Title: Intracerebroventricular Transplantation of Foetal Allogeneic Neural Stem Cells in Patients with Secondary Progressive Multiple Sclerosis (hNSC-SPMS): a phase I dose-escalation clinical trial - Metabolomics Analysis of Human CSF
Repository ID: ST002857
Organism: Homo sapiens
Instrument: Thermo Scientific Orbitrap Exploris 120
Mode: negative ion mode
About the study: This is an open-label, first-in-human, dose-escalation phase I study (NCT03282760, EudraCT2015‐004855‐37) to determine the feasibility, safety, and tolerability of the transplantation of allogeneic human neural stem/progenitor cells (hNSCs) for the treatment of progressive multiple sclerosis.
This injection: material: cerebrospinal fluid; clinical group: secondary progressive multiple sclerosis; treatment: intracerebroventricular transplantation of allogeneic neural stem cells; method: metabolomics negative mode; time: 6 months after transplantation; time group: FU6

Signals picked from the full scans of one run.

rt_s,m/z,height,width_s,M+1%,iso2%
133,655.1591,3.3e5,4,62,-
133,418.3445,3.1e5,4,-,-
133,284.2676,2.0e5,4,-,-
133,281.2486,2.0e5,7,-,-
133,381.0294,1.8e5,2,-,-
133,434.9910,1.5e5,1,-,-
133,153.8686,1.4e5,4,-,-
133,713.0139,1.4e5,2,-,-
133,731.0663,1.2e5,3,-,-
133,121.0295,1.2e5,4,-,-
133,222.1249,8.8e4,1,-,-
133,118.0159,8.6e4,2,-,-
133,313.0965,9.3e5,1,-,-
133,403.2886,6.3e5,9,38,-
133,311.0629,5.7e5,1,-,-
133,822.1170,2.1e5,4,-,-
133,450.2963,1.6e5,4,-,-
133,455.2677,1.1e5,2,-,-
133,822.5786,6.6e4,2,-,-
134,431.0327,1.4e6,1,-,-
134,391.0194,1.3e6,1,22,-
134,517.0462,1.1e6,1,33,56
134,241.1810,5.7e5,2,-,-
134,171.1390,5.4e5,2,-,-
134,618.4776,4.0e5,1,-,-
134,544.0651,3.8e5,1,-,-
134,451.0400,3.6e5,1,-,-
134,279.1967,3.2e5,1,-,-
134,536.3807,2.8e5,5,-,-
134,391.2889,2.4e5,7,-,-
134,361.2781,1.8e5,7,-,-
134,418.3255,1.6e5,4,-,-
134,261.9848,1.3e5,2,-,-
134,372.2941,1.2e5,3,-,-
134,397.2543,1.1e5,5,-,-
134,269.2488,1.1e5,3,-,-
134,348.2033,1.1e5,2,-,-
134,519.3907,1.0e6,8,32,-
134,417.3406,1.0e6,5,-,-
134,307.1944,7.1e5,6,20,-
134,463.0590,5.2e5,1,35,-
134,670.1755,3.2e5,5,-,-
134,593.3733,3.0e5,4,-,-
134,385.2597,2.7e5,1,-,-
134,368.2654,2.6e5,4,-,-
134,403.3247,2.3e5,5,-,-
134,284.9744,2.2e5,1,-,-
134,331.0504,2.2e5,1,-,-
134,701.5941,2.1e5,3,50,-
134,335.1174,1.2e5,2,-,-
134,379.2441,1.2e5,3,-,-
134,409.2620,1.0e5,2,-,-
134,182.9550,8.1e4,2,-,-
134,240.0229,8.4e5,1,-,-
134,311.2228,8.2e5,2,31,-
134,306.1968,7.7e5,5,25,18
134,405.2858,7.2e5,2,-,-
134,315.2541,5.9e5,1,-,-
134,895.1546,5.7e5,4,57,-
134,381.2411,2.4e5,2,-,-
134,343.2674,2.3e5,4,-,-
134,821.1164,2.2e5,6,-,-
134,391.2705,2.1e5,1,-,-
134,226.0072,1.9e5,2,-,-
134,433.0124,1.8e5,2,-,-
134,132.9002,1.6e5,3,-,-
134,939.1618,1.3e5,4,90,-
134,824.1138,1.0e5,2,-,-
134,119.0350,1.0e5,2,-,-
134,138.8602,8.3e4,2,-,-
134,112.0516,8.2e4,3,-,-
134,875.1453,8.0e4,2,-,-
134,225.0076,1.1e6,2,-,-
134,893.1561,9.6e5,4,-,-
134,136.8917,8.0e5,5,-,-
134,428.8736,4.7e5,1,-,-
134,803.1059,4.3e5,4,82,60
134,473.3850,4.2e5,6,-,-
134,225.1497,3.4e5,2,-,-
134,501.4163,3.1e5,5,37,-
134,430.8707,2.9e5,1,-,-
134,160.9355,1.5e5,7,-,-
134,224.8035,1.4e5,4,-,-
134,503.0695,1.4e5,2,-,-
134,611.4017,1.2e5,3,-,-
134,71.0139,1.1e5,4,-,-
134,506.1369,1.1e5,3,-,-
134,954.1225,1.1e5,3,92,-
134,381.2598,9.1e4,1,-,-
134,412.1715,8.6e4,2,-,-
134,672.1502,7.5e4,2,-,-
135,226.9869,1.2e6,1,-,-
135,389.0767,9.7e5,1,-,-
135,669.1750,6.5e5,6,-,-
135,435.0819,5.9e5,1,-,-
135,339.1789,5.9e5,1,-,-
135,83.0502,5.5e5,1,-,-
135,319.1403,5.3e5,1,-,-
135,449.2945,5.2e5,5,-,-
135,665.4486,3.6e5,1,-,-
